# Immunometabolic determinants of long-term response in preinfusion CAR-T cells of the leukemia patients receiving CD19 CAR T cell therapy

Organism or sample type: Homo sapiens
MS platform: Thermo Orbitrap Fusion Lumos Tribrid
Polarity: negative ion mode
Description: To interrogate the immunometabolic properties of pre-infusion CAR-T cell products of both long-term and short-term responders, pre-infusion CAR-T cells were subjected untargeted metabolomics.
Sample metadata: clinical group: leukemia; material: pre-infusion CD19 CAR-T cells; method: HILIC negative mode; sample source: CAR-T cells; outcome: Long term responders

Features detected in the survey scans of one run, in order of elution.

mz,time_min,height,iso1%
145.0618,7.61,3.2e4,-
121.0295,7.62,2.0e5,-
202.1119,7.62,3.1e4,-
130.0510,7.63,2.2e5,-
257.0278,7.63,1.2e5,-
88.0404,7.63,1.2e5,-
414.8871,7.63,1.0e5,-
212.0537,7.63,8.2e4,-
328.9588,7.63,6.3e4,-
496.8353,7.63,3.9e4,-
337.9096,7.63,3.1e4,-
116.0254,7.65,1.9e5,8
91.0302,7.65,1.5e5,-
212.0652,7.66,4.2e4,-
73.0295,7.67,2.6e5,-
175.0247,7.67,1.5e5,-
226.0844,7.67,3.0e4,-
129.0557,7.68,1.8e5,-
202.4733,7.68,1.4e5,-
201.6826,7.68,1.2e5,-
141.0228,7.69,6.9e4,-
338.9639,7.70,1.2e5,-
360.9459,7.70,4.9e4,-
94.9806,7.71,3.1e5,-
254.9065,7.71,1.2e5,-
398.9304,7.72,6.5e4,-
194.9061,7.73,5.6e4,-
438.9233,7.73,5.3e4,-
112.9993,7.74,2.9e5,-
175.0248,7.74,1.7e5,-
91.0302,7.74,1.4e5,-
99.0088,7.74,9.6e4,-
202.0454,7.74,8.7e4,-
252.9785,7.74,7.1e4,-
213.0012,7.74,3.7e4,-
356.9203,7.74,3.5e4,-
295.0046,7.74,3.4e4,-
237.9503,7.74,3.0e4,-
434.8612,7.75,1.7e5,-
314.8733,7.75,9.7e4,-
316.9263,7.75,8.5e4,-
332.8840,7.75,8.1e4,23
474.8536,7.75,7.5e4,27
372.8658,7.75,7.1e4,-
516.8098,7.75,4.9e4,-
268.9011,7.75,4.1e4,-
358.9746,7.75,3.2e4,-
458.8978,7.75,3.2e4,-
498.8895,7.75,3.1e4,-
476.9082,7.75,3.0e4,-
124.1219,7.76,3.2e5,-
374.8943,7.76,2.4e5,22
394.9049,7.76,7.8e4,35
396.8763,7.76,6.9e4,-
278.9973,7.76,6.8e4,-
456.8433,7.76,6.0e4,-
286.9507,7.76,4.4e4,-
494.8281,7.76,3.4e4,-
103.0037,7.77,2.7e5,-
133.0143,7.77,2.6e5,-
99.0087,7.77,1.1e5,-
141.0232,7.77,7.6e4,-
211.9307,7.77,3.6e4,-
172.9661,7.77,3.3e4,-
202.0895,7.78,3.0e5,-
315.9274,7.78,9.6e4,-
392.8508,7.78,5.2e4,-
201.0259,7.78,3.2e4,-
235.9207,7.78,3.1e4,-
246.9583,7.78,3.0e4,-
118.0510,7.80,2.7e5,-
165.0404,7.81,3.4e4,-
94.9806,7.82,3.1e5,-
133.0142,7.82,2.1e5,-
257.0278,7.82,1.8e5,-
139.0013,7.82,9.6e4,-
221.0039,7.82,6.3e4,-
430.8356,7.82,6.1e4,31
215.0172,7.82,5.5e4,-
435.8610,7.82,4.1e4,-
385.0988,7.83,3.0e4,-
114.0197,7.86,1.1e5,-
350.0752,7.86,4.2e4,-
213.0378,7.86,3.3e4,-
116.9285,7.87,2.4e5,-
175.0248,7.87,2.0e5,-
74.0247,7.87,1.1e5,-
292.0162,7.87,1.0e5,-
200.0548,7.87,9.2e4,-
430.1569,7.87,7.0e4,-
274.8802,7.87,4.0e4,-
124.0040,7.87,3.4e4,-
95.0251,7.87,1.2e5,-
374.0939,7.89,2.8e5,17
111.0200,7.90,2.7e5,-
121.0295,7.90,2.0e5,-
345.0795,7.90,6.8e4,-
126.9050,7.90,3.2e4,-
202.4756,7.91,2.4e5,33
115.0401,7.91,2.3e5,-
87.0088,7.91,2.1e5,-
202.1022,7.91,1.9e5,-
202.0518,7.91,1.6e5,-
114.0197,7.91,1.2e5,-
201.0712,7.91,1.0e5,-
387.1145,7.91,9.2e4,-
89.8136,7.91,7.0e4,-
587.1599,7.91,6.3e4,-
543.0460,7.91,5.3e4,-
173.0819,7.91,4.9e4,-
439.1056,7.91,3.2e4,-
133.0143,7.92,2.4e5,-
461.0427,7.92,2.2e5,-
88.0040,7.92,2.2e5,-
505.1154,7.92,1.5e5,17
175.0248,7.92,1.4e5,-
99.0088,7.92,1.2e5,-
341.0843,7.92,1.1e5,-
705.2081,7.92,1.1e5,-
201.3516,7.92,9.3e4,-
343.0940,7.92,8.1e4,-
455.1021,7.92,8.0e4,-
383.0653,7.92,7.2e4,-
399.0680,7.92,3.7e4,-
579.2091,7.92,3.5e4,-
579.0131,7.92,3.1e4,-
380.0862,7.93,1.8e5,-
431.1405,7.93,3.8e4,-
236.1055,7.93,3.8e4,-
561.0022,7.93,3.5e4,-
180.0421,7.93,3.0e4,-
202.0994,7.94,2.1e5,-
765.2299,7.94,1.9e5,23
202.0550,7.94,1.8e5,-
201.6847,7.94,1.6e5,-
341.1283,7.94,1.2e5,-
653.2157,7.94,7.4e4,-
479.0529,7.94,5.5e4,-
719.2034,7.94,3.7e4,-
459.0887,7.94,3.6e4,-
133.0020,7.94,3.5e4,-
462.0448,7.95,5.7e4,-
157.0256,7.95,3.1e4,-
91.0302,7.96,1.4e5,-
93.0094,7.96,6.9e4,-
112.9993,7.97,3.0e5,-
111.0200,7.97,2.7e5,-
88.0040,7.97,2.3e5,-
178.2912,7.97,8.5e4,-
381.0874,7.97,4.8e4,-
82.0298,7.97,3.8e4,-
706.2114,7.97,3.3e4,-
675.1975,7.97,3.3e4,-
459.0455,7.97,3.0e4,-
129.0558,7.98,1.9e5,10
99.0088,7.98,1.4e5,-
403.1350,7.98,1.2e5,-
202.4720,7.98,1.2e5,-
433.1199,7.98,1.1e5,-
483.0788,7.98,6.8e4,-
399.1142,7.98,6.5e4,-
339.0939,7.98,4.9e4,-
465.0683,7.98,4.6e4,-
445.1199,7.98,4.0e4,-
557.0310,7.98,4.0e4,-
85.2788,7.98,3.3e4,-
431.1047,7.98,3.1e4,-
287.9762,7.98,3.0e4,-
417.1252,7.99,3.1e5,12
459.1358,7.99,2.2e5,-
415.1095,7.99,2.2e5,14
72.9931,7.99,1.8e5,-
439.0860,7.99,1.7e5,-
202.1057,7.99,1.1e5,-
406.1093,7.99,1.1e5,-
76.9700,7.99,8.3e4,-
363.0911,7.99,7.3e4,-
539.0201,7.99,6.3e4,-
565.1366,7.99,6.0e4,-
429.1249,7.99,4.4e4,-
430.1205,7.99,4.2e4,-
425.1174,7.99,4.1e4,-
85.2771,7.99,3.9e4,-
402.0778,7.99,3.4e4,-
250.1446,8.00,4.2e4,-
587.1191,8.00,3.2e4,-
202.0471,8.00,1.3e5,-
145.0143,8.00,5.6e4,-
173.0337,8.00,3.6e4,-
111.0200,8.01,2.7e5,-
101.0244,8.01,1.8e5,-
74.0247,8.01,1.4e5,-
178.2939,8.01,5.9e4,-
116.0255,8.02,2.1e5,-
367.0613,8.02,5.7e4,-
242.1761,8.02,5.3e4,-
194.9062,8.02,5.1e4,-
156.0276,8.02,4.0e4,-
162.0155,8.02,2.9e4,-
131.0350,8.03,2.3e5,-
175.0247,8.03,2.0e5,-
257.0278,8.03,1.9e5,-
99.0088,8.03,1.6e5,-
139.0012,8.03,1.1e5,-
215.0173,8.03,6.4e4,-
132.0303,8.03,5.3e4,-
161.0092,8.03,5.0e4,-
150.0231,8.03,4.5e4,-
213.0378,8.03,3.3e4,-
117.9287,8.04,3.4e4,-
124.1219,8.05,3.0e5,-
453.1226,8.06,7.8e4,-
91.0302,8.07,1.4e5,-
348.0784,8.07,1.1e5,-
201.6818,8.07,7.2e4,-
236.9529,8.07,4.6e4,-
286.9507,8.07,4.6e4,-
172.9663,8.07,3.0e4,-
72.9931,8.08,1.9e5,-
202.0535,8.09,9.1e4,-
189.0402,8.09,4.7e4,-
241.0925,8.09,3.4e4,-
572.8053,8.09,3.3e4,-
476.9082,8.09,3.2e4,-
374.8943,8.09,2.5e5,30
146.9660,8.09,1.2e5,-
254.9065,8.09,1.2e5,-
336.9097,8.09,1.2e5,-
314.8733,8.09,1.0e5,-
396.9307,8.09,7.9e4,-
305.0230,8.09,7.7e4,-
430.8354,8.09,7.6e4,35
474.8535,8.09,5.9e4,-
274.8802,8.09,5.3e4,-
194.9399,8.09,5.1e4,-
306.0403,8.09,4.6e4,-
172.9653,8.09,4.5e4,-
418.9128,8.09,4.0e4,-
536.8754,8.09,3.0e4,-
124.1219,8.10,3.3e5,-
293.8909,8.10,2.9e5,-
349.0720,8.10,2.8e5,-
116.9286,8.10,2.5e5,-
338.9640,8.10,1.2e5,-
258.9577,8.10,1.1e5,-
316.9264,8.10,1.0e5,-
255.0751,8.10,9.4e4,-
276.9427,8.10,8.8e4,-
311.0983,8.10,8.4e4,-
332.8839,8.10,8.1e4,-
414.8871,8.10,7.7e4,24
202.0420,8.10,7.5e4,-
202.0306,8.10,7.2e4,-
392.8508,8.10,6.1e4,-
456.8432,8.10,6.0e4,-
396.8763,8.10,5.6e4,-
253.0863,8.10,4.4e4,-
391.9083,8.10,4.2e4,-
89.8136,8.10,3.8e4,-
454.8719,8.10,3.5e4,-
235.9534,8.11,3.0e5,-
195.0512,8.11,1.7e5,-
202.0549,8.11,1.7e5,-
295.8876,8.11,3.4e4,-
113.0245,8.12,2.2e5,13
154.9656,8.12,7.4e4,-
197.9942,8.13,7.3e4,24
246.9584,8.13,3.1e4,-
124.1219,8.14,3.0e5,-
103.0037,8.14,2.5e5,-
316.9819,8.14,1.1e5,-
234.9289,8.14,6.6e4,-
328.9588,8.14,5.3e4,-
202.1151,8.14,4.3e4,-
257.9605,8.15,1.5e5,-
398.9305,8.15,6.3e4,-
356.9204,8.16,3.7e4,-
250.9814,8.17,1.6e5,-
202.0379,8.17,9.8e4,-
394.9049,8.17,8.0e4,-
516.8097,8.17,3.8e4,-
398.1197,8.17,7.1e4,-
174.0407,8.17,6.5e4,-
218.0666,8.17,5.3e4,-
195.0888,8.17,4.4e4,-
358.9747,8.17,3.7e4,-
436.8579,8.17,3.3e4,-
131.0350,8.18,2.1e5,-
113.0244,8.18,2.1e5,-
72.9931,8.18,2.1e5,-
268.9012,8.18,5.6e4,-
174.9622,8.18,5.5e4,-
412.8251,8.18,5.0e4,-
413.0213,8.18,3.5e4,-
289.9083,8.18,3.3e4,-
231.0879,8.18,3.0e4,-
73.0295,8.19,3.3e5,-
175.0247,8.19,1.6e5,-
312.8989,8.19,1.3e5,-
99.0088,8.19,1.2e5,-
315.9274,8.19,9.2e4,-
178.9838,8.19,9.1e4,-
280.9972,8.19,8.8e4,-
199.0230,8.19,6.7e4,-
336.9353,8.19,5.8e4,-
139.0013,8.19,4.6e4,-
214.9133,8.19,3.3e4,-
319.0269,8.20,1.4e5,12
127.0513,8.20,1.4e5,-
198.9914,8.20,6.1e4,-
156.9441,8.20,6.0e4,-
178.2935,8.20,3.7e4,-
397.0044,8.20,3.5e4,-
354.0723,8.20,3.0e4,-
227.0649,8.21,2.1e5,-
202.0579,8.21,1.9e5,-
457.1675,8.21,1.3e5,19
372.1229,8.21,7.4e4,-
86.0248,8.21,4.3e4,-
366.8861,8.22,3.9e4,-
164.0385,8.22,3.3e4,-
313.9309,8.24,2.4e5,-
202.0611,8.25,2.9e5,-
288.9088,8.25,2.2e5,-
311.9015,8.25,1.8e5,-
201.6830,8.25,8.8e4,-
364.8890,8.25,8.5e4,24
294.9424,8.25,4.5e4,-
212.9279,8.25,3.7e4,-
202.0477,8.26,5.5e4,-
310.9563,8.26,3.0e4,-
202.0552,8.28,2.0e5,-
287.9114,8.28,8.3e4,-
174.0408,8.28,8.2e4,-
416.1411,8.28,7.9e4,-
159.0776,8.28,5.8e4,-
458.8977,8.28,3.6e4,-
278.0003,8.28,2.6e5,-
294.8882,8.28,1.9e5,-
434.8610,8.28,1.9e5,27
355.9778,8.28,6.6e4,-
278.9975,8.28,6.1e4,-
346.8787,8.28,4.0e4,-
232.9107,8.28,3.1e4,-
337.9667,8.28,3.0e4,-
186.0385,8.29,1.0e5,-
376.8920,8.29,4.4e4,-
231.0595,8.29,3.6e4,-
72.9931,8.30,1.8e5,-
73.0295,8.31,3.0e5,-
112.9993,8.31,2.9e5,-
115.0401,8.32,2.4e5,-
98.0247,8.32,1.6e5,-
91.0302,8.32,1.4e5,-
213.1493,8.32,5.4e4,-
208.9837,8.32,3.3e4,-
237.9504,8.32,3.2e4,-
121.0445,8.33,2.7e5,-
116.0254,8.33,1.8e5,-
147.0299,8.33,1.7e5,-
284.0985,8.34,3.7e4,-
201.0773,8.34,3.1e4,-
188.0564,8.35,6.7e4,-
159.0663,8.35,6.5e4,-
253.0862,8.35,6.3e4,-
277.0329,8.35,3.5e4,-
438.9232,8.35,3.2e4,-
111.0200,8.36,3.0e5,-
114.0197,8.36,1.5e5,-
383.1143,8.36,5.8e4,-
162.0155,8.36,4.6e4,-
201.6857,8.37,1.4e5,-
113.0357,8.37,1.3e5,-
202.4761,8.37,9.0e4,-
293.1758,8.37,9.0e4,-
161.0092,8.37,7.5e4,-
152.9863,8.37,5.1e4,-
87.0088,8.37,3.2e5,-
221.0122,8.37,9.7e4,-
125.0244,8.37,7.5e4,-
242.0516,8.37,7.3e4,-
336.9641,8.37,5.7e4,-
225.0615,8.37,4.3e4,-
141.0226,8.37,4.0e4,-
172.9667,8.37,3.5e4,-
141.0233,8.37,3.1e4,-
99.0087,8.38,1.3e5,-
213.0490,8.38,7.4e4,-
305.0114,8.38,5.2e4,-
199.0231,8.38,4.4e4,-
159.0300,8.38,4.4e4,-
97.0295,8.38,4.2e4,-
182.0222,8.38,4.0e4,-
200.0338,8.38,3.4e4,-
177.0406,8.38,3.3e4,-
140.0118,8.38,3.1e4,-
73.0295,8.39,2.9e5,-
255.9606,8.39,4.1e4,-
101.0244,8.40,2.1e5,-
72.9931,8.40,2.0e5,-
